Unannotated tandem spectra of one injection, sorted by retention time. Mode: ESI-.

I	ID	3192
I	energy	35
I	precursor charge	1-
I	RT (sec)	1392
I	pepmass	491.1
mass  rel_int
292.9  999
444.6  455
445.8  51
293.9  49
306.1  37
413.1  33
447.0  31
354.8  21

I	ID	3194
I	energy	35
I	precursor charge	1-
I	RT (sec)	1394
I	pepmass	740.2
mass  rel_int
306.0  999
716.7  563
693.9  178
693.1  153
433.2  117
307.1  82
254.1  53
717.6  45
272.0  43
288.1  31
611.0  20

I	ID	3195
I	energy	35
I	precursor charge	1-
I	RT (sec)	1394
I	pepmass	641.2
mass  rel_int
594.8  999
433.0  717
475.0  435
595.9  309
594.1  105
476.0  98
597.0  71
477.0  45
271.1  34
550.9  28

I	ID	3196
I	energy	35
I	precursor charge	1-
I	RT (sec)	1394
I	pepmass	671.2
mass  rel_int
463.1  999
624.6  832
449.1  54
507.1  22

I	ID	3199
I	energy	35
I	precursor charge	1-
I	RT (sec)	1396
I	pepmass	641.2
mass  rel_int
594.7  999
433.0  647
475.0  159
595.9  133
596.9  33
476.0  26

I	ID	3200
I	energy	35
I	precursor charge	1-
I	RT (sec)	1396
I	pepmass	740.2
mass  rel_int
306.0  999
716.5  538
693.8  428
717.2  316
692.9  220
433.1  156
307.0  88
272.1  58
254.0  46
434.1  28
288.1  26
611.0  24
695.0  24

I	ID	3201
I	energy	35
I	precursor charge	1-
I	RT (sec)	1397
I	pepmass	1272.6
mass  rel_int
1226.3  999
1224.3  714
1225.3  440

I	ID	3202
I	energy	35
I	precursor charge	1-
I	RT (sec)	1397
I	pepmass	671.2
mass  rel_int
463.1  999
624.6  877
623.9  81
433.1  67
449.1  45
626.8  32
507.0  26

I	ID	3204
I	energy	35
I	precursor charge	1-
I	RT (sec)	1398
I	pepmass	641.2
mass  rel_int
594.6  999
433.1  732
475.0  66
595.9  47
597.1  27

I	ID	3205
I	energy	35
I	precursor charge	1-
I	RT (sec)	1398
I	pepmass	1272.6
mass  rel_int
1226.4  999
1224.4  609
1225.3  391

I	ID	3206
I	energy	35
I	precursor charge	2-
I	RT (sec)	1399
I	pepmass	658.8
mass  rel_int
635.6  999
599.4  527
1226.3  245
634.7  176
1227.3  137
1225.2  29
1094.3  29
613.1  29
639.2  28
636.7  25
612.3  24
1095.4  24
1272.2  23
1224.3  22
637.4  20

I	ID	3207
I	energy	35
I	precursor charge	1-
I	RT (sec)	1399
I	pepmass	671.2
mass  rel_int
463.0  999
624.6  906
433.1  85
623.0  32
449.1  28
508.1  24

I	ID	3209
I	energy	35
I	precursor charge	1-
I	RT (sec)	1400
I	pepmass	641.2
mass  rel_int
594.7  999
433.0  826
594.0  101
595.7  36
597.0  27
475.1  23

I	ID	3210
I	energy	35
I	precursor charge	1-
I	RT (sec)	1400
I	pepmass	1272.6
mass  rel_int
1226.4  999
1224.3  403
1225.4  286

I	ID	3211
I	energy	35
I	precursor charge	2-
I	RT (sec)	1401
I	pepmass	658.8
mass  rel_int
635.7  999
599.4  353
1226.5  232
634.8  161
1227.3  114
1225.8  71
1094.3  39
494.9  33
638.0  27
636.9  26
613.1  23
612.0  22

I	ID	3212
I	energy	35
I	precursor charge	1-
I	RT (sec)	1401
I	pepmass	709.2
mass  rel_int
662.9  999
501.0  23

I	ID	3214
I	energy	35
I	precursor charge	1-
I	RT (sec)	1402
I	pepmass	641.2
mass  rel_int
594.6  999
433.0  777

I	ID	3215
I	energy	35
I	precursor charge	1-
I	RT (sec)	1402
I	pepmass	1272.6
mass  rel_int
1226.3  999
1225.5  218
1224.4  211

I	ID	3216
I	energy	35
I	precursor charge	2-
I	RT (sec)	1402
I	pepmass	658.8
mass  rel_int
635.7  999
599.3  330
1226.3  314
634.9  137
1227.4  102
1094.5  54
638.9  31
612.9  29
636.8  29
638.0  29
494.9  28
1272.2  26
1224.5  24
932.4  21

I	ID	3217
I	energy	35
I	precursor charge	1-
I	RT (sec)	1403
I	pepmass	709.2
mass  rel_int
663.0  999

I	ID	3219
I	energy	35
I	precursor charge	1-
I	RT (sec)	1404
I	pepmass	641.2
mass  rel_int
594.7  999
433.1  881
594.1  127
597.2  42

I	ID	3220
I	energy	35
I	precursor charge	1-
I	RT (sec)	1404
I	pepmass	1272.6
mass  rel_int
1226.2  999
1224.3  87

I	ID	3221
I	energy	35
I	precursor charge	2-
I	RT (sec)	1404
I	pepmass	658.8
mass  rel_int
635.8  999
1226.3  304
599.4  233
1227.5  118
634.9  51
1094.3  39
1271.8  31
638.9  26
1095.5  26
1064.3  25

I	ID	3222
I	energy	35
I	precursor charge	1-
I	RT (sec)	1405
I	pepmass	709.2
mass  rel_int
662.9  999

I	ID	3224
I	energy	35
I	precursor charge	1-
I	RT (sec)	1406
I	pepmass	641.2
mass  rel_int
594.7  999
433.0  753
597.2  60

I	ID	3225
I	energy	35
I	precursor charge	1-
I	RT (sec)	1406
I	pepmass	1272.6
mass  rel_int
1226.3  999
1224.4  46

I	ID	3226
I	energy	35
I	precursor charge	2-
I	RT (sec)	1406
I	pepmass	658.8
mass  rel_int
635.7  999
1226.3  324
599.3  295
1227.3  133
635.0  78
1094.4  48
1271.9  28
637.2  25
495.1  22

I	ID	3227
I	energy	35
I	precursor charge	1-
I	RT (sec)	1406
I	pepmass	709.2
mass  rel_int
662.9  999

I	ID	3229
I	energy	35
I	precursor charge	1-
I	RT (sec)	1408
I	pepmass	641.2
mass  rel_int
594.8  999
433.1  868
594.2  164
597.1  114
598.1  34
475.0  31
595.9  25
477.0  23

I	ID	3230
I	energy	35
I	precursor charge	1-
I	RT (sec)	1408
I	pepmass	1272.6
mass  rel_int
1226.3  999

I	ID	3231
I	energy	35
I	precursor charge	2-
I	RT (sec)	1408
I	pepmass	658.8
mass  rel_int
635.6  999
1226.3  275
599.3  249
1227.3  134
1094.3  32
637.0  31
1271.9  22

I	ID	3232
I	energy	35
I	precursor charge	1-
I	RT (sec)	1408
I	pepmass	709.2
mass  rel_int
662.9  999

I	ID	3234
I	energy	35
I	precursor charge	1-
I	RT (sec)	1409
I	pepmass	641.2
mass  rel_int
594.6  999
433.0  754
597.1  194
595.9  96
475.0  80
598.2  57
477.0  22

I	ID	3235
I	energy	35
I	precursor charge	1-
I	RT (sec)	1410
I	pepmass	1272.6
mass  rel_int
1226.3  999

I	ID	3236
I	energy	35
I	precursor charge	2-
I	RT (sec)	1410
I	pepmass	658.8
mass  rel_int
635.5  999
636.1  435
1226.3  333
599.4  293
1227.3  184
1094.5  47
637.2  28
1095.5  27
1271.8  21

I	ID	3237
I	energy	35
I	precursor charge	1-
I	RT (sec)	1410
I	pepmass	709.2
mass  rel_int
662.9  999

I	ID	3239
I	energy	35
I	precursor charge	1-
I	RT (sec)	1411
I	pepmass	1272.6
mass  rel_int
1226.3  999

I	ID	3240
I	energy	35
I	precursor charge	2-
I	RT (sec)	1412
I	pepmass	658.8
mass  rel_int
635.7  999
599.4  292
1226.3  283
1227.4  108
1094.5  51
1272.0  31
611.0  23
637.5  23
636.6  22

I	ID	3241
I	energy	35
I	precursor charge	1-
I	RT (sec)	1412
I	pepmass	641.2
mass  rel_int
594.7  999
433.1  736
597.1  452
475.0  441
595.9  400
598.2  142
476.0  125
271.1  106
554.0  28
477.1  28

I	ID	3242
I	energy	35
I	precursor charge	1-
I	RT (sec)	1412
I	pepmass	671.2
mass  rel_int
463.2  999
624.6  652
623.7  120
627.3  43
449.1  41
651.0  41
549.2  26
507.0  23
433.2  23
508.1  23

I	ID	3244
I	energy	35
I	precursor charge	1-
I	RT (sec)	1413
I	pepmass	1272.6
mass  rel_int
1226.3  999

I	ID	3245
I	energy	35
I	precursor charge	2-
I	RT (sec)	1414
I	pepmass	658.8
mass  rel_int
635.6  999
1226.3  263
599.3  230
1227.4  125
1094.3  42
1095.4  22
612.1  20

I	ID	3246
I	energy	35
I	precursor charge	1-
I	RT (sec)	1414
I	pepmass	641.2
mass  rel_int
475.0  999
595.9  852
597.0  511
594.6  435
433.1  311
476.0  259
271.0  214
598.2  101
553.9  51
477.0  44
272.1  31
554.8  23

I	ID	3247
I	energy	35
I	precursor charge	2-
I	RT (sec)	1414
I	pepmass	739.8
mass  rel_int
716.7  999
693.8  419
693.0  114

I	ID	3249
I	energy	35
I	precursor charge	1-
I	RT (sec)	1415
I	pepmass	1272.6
mass  rel_int
1226.3  999

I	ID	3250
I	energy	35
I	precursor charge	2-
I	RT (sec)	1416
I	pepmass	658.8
mass  rel_int
635.7  999
1226.3  279
599.4  187
1227.4  107
1094.3  36
1272.1  32
637.2  28

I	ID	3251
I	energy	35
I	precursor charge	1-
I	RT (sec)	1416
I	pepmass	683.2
mass  rel_int
249.0  999
433.0  826
553.9  626
271.1  388
636.9  270
664.8  207
554.9  135
635.0  108
434.1  107
638.0  94
250.1  84
272.1  72
635.9  64
594.7  58
231.1  49
658.0  47
639.1  47
521.1  42
665.9  42
466.8  34
652.8  34
653.6  29
663.5  28
654.4  28
646.5  26
475.0  24
519.0  23
622.9  23

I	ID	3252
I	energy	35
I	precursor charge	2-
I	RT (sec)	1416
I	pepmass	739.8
mass  rel_int
716.7  999
693.8  361
693.1  138

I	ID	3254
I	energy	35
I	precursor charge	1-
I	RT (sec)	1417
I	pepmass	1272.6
mass  rel_int
1226.3  999

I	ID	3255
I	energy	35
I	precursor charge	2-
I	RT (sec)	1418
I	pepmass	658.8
mass  rel_int
635.7  999
1226.3  248
599.3  179
1227.5  114
1094.3  35
1272.0  22
636.9  22
638.0  21

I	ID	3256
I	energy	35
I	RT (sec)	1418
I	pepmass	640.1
mass  rel_int
475.0  999
595.9  689
271.0  229
476.0  153
597.0  137
553.9  55
272.0  27

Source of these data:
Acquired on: Thermo Scientific LTQ FT
